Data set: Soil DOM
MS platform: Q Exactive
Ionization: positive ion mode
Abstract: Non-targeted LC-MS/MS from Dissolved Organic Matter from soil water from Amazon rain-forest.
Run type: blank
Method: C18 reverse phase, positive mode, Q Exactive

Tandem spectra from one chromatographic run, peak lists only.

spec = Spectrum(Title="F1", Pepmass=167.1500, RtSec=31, moz=[167.154,143.996,125.986,120.980,102.970,84.959], I=[36,8,3,14,25,100])

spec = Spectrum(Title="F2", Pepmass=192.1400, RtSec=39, moz=[192.137,174.148,151.035,146.029,133.064,131.973,128.019,110.008,105.069,105.003,100.024], I=[100,1,2,7,66,2,38,2,17,2,4])

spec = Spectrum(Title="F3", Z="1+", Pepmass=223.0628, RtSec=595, moz=[223.063,158.971,148.009,140.961,139.963,130.977,112.966,111.968,88.957], I=[46,100,6,49,7,8,60,6,5])

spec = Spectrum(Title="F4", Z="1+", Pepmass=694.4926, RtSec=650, moz=[663.449,607.389,551.326,495.263,439.202,383.139,327.076], I=[35,41,45,100,62,29,13])

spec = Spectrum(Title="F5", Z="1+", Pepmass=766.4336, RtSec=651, moz=[731.398,439.229,293.173,265.179,237.111,219.101,209.116,191.106,181.049,153.054], I=[15,12,39,2,100,4,37,2,11,3])

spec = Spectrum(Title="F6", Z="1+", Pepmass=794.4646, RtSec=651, moz=[731.398,439.228,334.325,293.173,237.133,237.111,219.101,209.117,191.106,181.049,154.178,116.947,91.910,89.909], I=[10,9,6,52,6,100,5,45,7,9,5,6,5,5])

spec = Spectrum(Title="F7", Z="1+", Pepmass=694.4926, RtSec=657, moz=[663.451,607.388,551.326,495.264,439.261,439.201,383.140,327.075], I=[36,52,52,100,2,52,26,13])

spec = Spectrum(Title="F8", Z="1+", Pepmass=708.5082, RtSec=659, moz=[663.451,607.388,551.326,495.264,439.201,383.139,327.076,91.057], I=[39,51,49,100,54,32,12,6])

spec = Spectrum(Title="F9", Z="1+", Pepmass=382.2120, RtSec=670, moz=[382.210,367.189,359.027,250.747,159.061,119.874,91.057,87.918], I=[70,23,100,6,5,6,34,5])

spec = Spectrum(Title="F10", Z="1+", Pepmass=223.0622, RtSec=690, moz=[223.063,209.011,207.032,158.972,140.961,130.977,112.966,91.057], I=[100,7,7,10,10,2,9,4])

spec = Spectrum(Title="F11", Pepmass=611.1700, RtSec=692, moz=[566.571,565.564,377.719,355.070,328.336,327.335,311.311,310.341,310.308,309.324,300.307,299.304,283.281,282.277,281.320,281.293], I=[22,39,3,3,4,27,17,4,100,34,4,25,27,97,3,39])

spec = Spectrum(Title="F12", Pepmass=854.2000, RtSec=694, moz=[361.025,360.027,359.066,359.027,358.067,357.067,356.069,355.068,301.058,300.060,299.059,287.006,286.008,285.007,223.063,167.055,93.054,91.057], I=[32,16,15,24,23,58,31,36,38,22,37,31,16,31,16,25,15,100])

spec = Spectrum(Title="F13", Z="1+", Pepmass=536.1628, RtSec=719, moz=[503.105,415.035,359.027,344.975,299.060,283.029,281.049,239.094,225.042,223.063,221.083,167.055,149.044,91.057], I=[3,10,8,16,100,8,11,8,5,4,2,33,15,15])

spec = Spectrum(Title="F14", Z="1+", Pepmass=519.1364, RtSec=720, moz=[415.033,359.027,344.975,299.060,283.029,281.050,239.094,225.042,223.063,167.055,149.044,91.057], I=[6,9,20,100,14,11,7,8,3,41,19,23])

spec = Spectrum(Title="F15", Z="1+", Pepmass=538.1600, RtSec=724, moz=[505.105,417.033,361.025,346.973,344.974,301.058,300.061,299.060,285.027,283.052,281.049,241.091,239.094,169.051,168.055,167.055,149.044,91.057], I=[7,21,11,20,7,100,40,84,7,8,7,5,9,13,9,44,21,24])

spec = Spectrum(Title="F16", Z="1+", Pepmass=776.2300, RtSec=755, moz=[429.087,373.079,371.099,359.027,355.068,303.018,299.060,297.081,285.008,283.029,281.049,268.977,227.021,225.042,223.063,167.055,149.044,91.057], I=[21,14,28,66,95,11,100,9,73,8,11,18,7,32,31,35,15,89])

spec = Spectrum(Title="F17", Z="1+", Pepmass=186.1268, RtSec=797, moz=[186.127,163.002,162.975,162.007,143.996,135.007,133.964,121.966,120.980,116.996,116.971,115.964,115.953,114.956,102.970,85.963,84.959,75.935], I=[100,1,5,1,1,1,3,2,1,2,1,1,1,2,3,2,14,1])
